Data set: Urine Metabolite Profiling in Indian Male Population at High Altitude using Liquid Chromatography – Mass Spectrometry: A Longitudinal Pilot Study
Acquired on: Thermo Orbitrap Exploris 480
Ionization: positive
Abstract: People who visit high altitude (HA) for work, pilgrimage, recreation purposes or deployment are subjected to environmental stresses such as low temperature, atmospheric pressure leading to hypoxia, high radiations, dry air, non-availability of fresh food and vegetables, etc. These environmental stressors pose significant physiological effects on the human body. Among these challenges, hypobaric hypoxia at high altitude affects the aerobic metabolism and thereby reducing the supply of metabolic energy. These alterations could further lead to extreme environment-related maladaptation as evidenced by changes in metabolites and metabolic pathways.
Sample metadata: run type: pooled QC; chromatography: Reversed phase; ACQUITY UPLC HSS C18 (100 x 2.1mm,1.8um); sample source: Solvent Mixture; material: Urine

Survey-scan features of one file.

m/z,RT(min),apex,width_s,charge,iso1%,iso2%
309.2066,7.30,4.0e6,14,-,-,-
269.1388,7.30,3.5e6,4,-,-,-
371.2071,7.30,3.3e6,20,-,-,-
525.3108,7.30,3.2e6,5,-,-,-
314.1427,7.30,3.0e6,4,-,-,-
412.1795,7.30,2.9e6,3,-,-,-
492.2809,7.30,2.6e6,8,-,-,-
406.2442,7.30,2.3e6,13,-,-,-
314.1968,7.30,2.2e6,16,-,-,-
391.1971,7.30,2.1e6,17,-,-,-
316.1945,7.31,1.9e7,5,1,17,-
446.2393,7.31,1.7e7,6,1,22,-
596.3801,7.31,1.7e7,4,-,-,-
246.2431,7.31,1.6e7,4,-,-,-
530.2968,7.31,1.0e7,5,1,35,-
301.2166,7.31,9.2e6,5,-,-,-
474.2343,7.31,6.6e6,5,-,-,-
616.3697,7.31,6.3e6,4,1,26,-
204.0870,7.31,5.6e6,5,-,-,-
203.1797,7.31,4.1e6,10,-,-,-
425.1814,7.31,3.8e6,8,-,-,-
345.2391,7.31,3.5e6,5,-,-,-
477.2484,7.31,3.5e6,5,-,-,-
550.3233,7.31,3.4e6,8,-,-,-
189.1640,7.31,2.9e6,16,-,-,-
367.2121,7.31,2.9e6,19,-,-,-
513.2704,7.31,2.4e6,12,-,-,-
544.3124,7.31,2.3e6,4,-,-,-
358.1689,7.33,1.1e7,5,1,16,-
483.1982,7.33,8.1e6,4,-,-,-
440.1923,7.33,6.6e6,5,-,-,-
255.1595,7.33,6.4e6,14,-,-,-
355.2638,7.33,3.3e6,7,-,-,-
566.2240,7.33,2.7e6,6,-,-,-
385.2229,7.33,2.5e6,25,-,-,-
226.3729,7.33,2.5e6,11,-,-,-
426.2859,7.33,2.2e6,21,-,-,-
397.2227,7.33,2.1e6,11,-,-,-
632.4011,7.34,1.4e7,4,1,33,-
221.1540,7.34,1.1e7,26,1,15,-
239.1646,7.34,9.6e6,14,1,17,-
415.1971,7.34,8.5e6,7,1,21,-
222.1128,7.34,6.3e6,6,-,-,-
508.2219,7.34,6.1e6,4,-,-,-
147.0807,7.34,5.6e6,7,-,-,-
307.1909,7.34,4.1e6,5,-,-,-
505.2053,7.34,2.9e6,4,-,-,-
506.2603,7.34,2.6e6,8,-,-,-
430.1718,7.34,2.5e6,4,-,-,-
350.1638,7.34,2.5e6,5,-,-,-
547.3059,7.34,2.4e6,9,-,-,-
243.1958,7.34,2.3e6,4,-,-,-
546.2918,7.34,2.0e6,19,-,-,-
615.3746,7.36,1.8e7,4,-,-,-
543.2557,7.36,1.7e7,4,1,27,-
454.2655,7.36,1.3e7,5,1,21,-
401.2178,7.36,9.5e6,6,-,-,-
437.2389,7.36,8.2e6,5,-,-,-
249.1489,7.36,8.1e6,6,-,-,-
419.2284,7.36,7.8e6,6,-,-,-
518.2963,7.36,7.7e6,7,1,24,-
442.2079,7.36,7.6e6,4,-,-,-
597.3646,7.36,6.3e6,4,-,-,-
318.1739,7.36,6.0e6,6,-,-,-
675.4070,7.36,4.8e6,4,-,-,-
231.1383,7.36,4.5e6,8,-,-,-
386.2909,7.36,4.2e6,6,-,-,-
225.1852,7.36,4.1e6,6,-,-,-
371.2435,7.36,3.5e6,18,-,-,-
207.1747,7.36,3.4e6,6,-,-,-
353.2329,7.36,3.0e6,52,-,-,-
289.1803,7.36,2.7e6,14,-,-,-
305.1790,7.36,2.6e6,4,-,-,-
229.1438,7.36,2.4e6,8,-,-,-
288.1599,7.36,2.4e6,4,-,-,-
459.2216,7.36,2.3e6,5,-,-,-
528.3175,7.38,1.1e7,4,1,30,-
511.2911,7.38,6.5e6,4,-,-,-
384.1848,7.38,5.4e6,4,-,-,-
426.1952,7.38,4.8e6,5,-,-,-
571.3232,7.38,4.5e6,4,-,-,-
436.2184,7.38,3.5e6,19,-,-,-
352.2123,7.38,3.5e6,7,-,-,-
315.1960,7.38,3.0e6,5,-,-,-
456.2236,7.38,2.4e6,5,-,-,-
354.1012,7.39,2.0e7,5,-,-,-
229.1260,7.39,1.3e7,4,-,-,-
406.2080,7.39,1.1e7,7,1,20,-
273.1701,7.39,4.7e6,5,-,-,-
398.2001,7.39,3.8e6,5,-,-,-
463.2549,7.39,3.8e6,9,-,-,-
443.1917,7.39,3.0e6,8,-,-,-
517.3017,7.39,2.6e6,25,-,-,-
460.1824,7.39,2.2e6,4,-,-,-
602.3544,7.41,1.1e7,5,1,32,-
629.3899,7.41,1.0e7,5,1,35,-
163.0756,7.41,9.2e6,4,-,-,-
321.1815,7.41,8.0e6,4,1,21,-
438.2342,7.41,7.5e6,5,-,-,-
548.3076,7.41,6.8e6,14,1,29,-
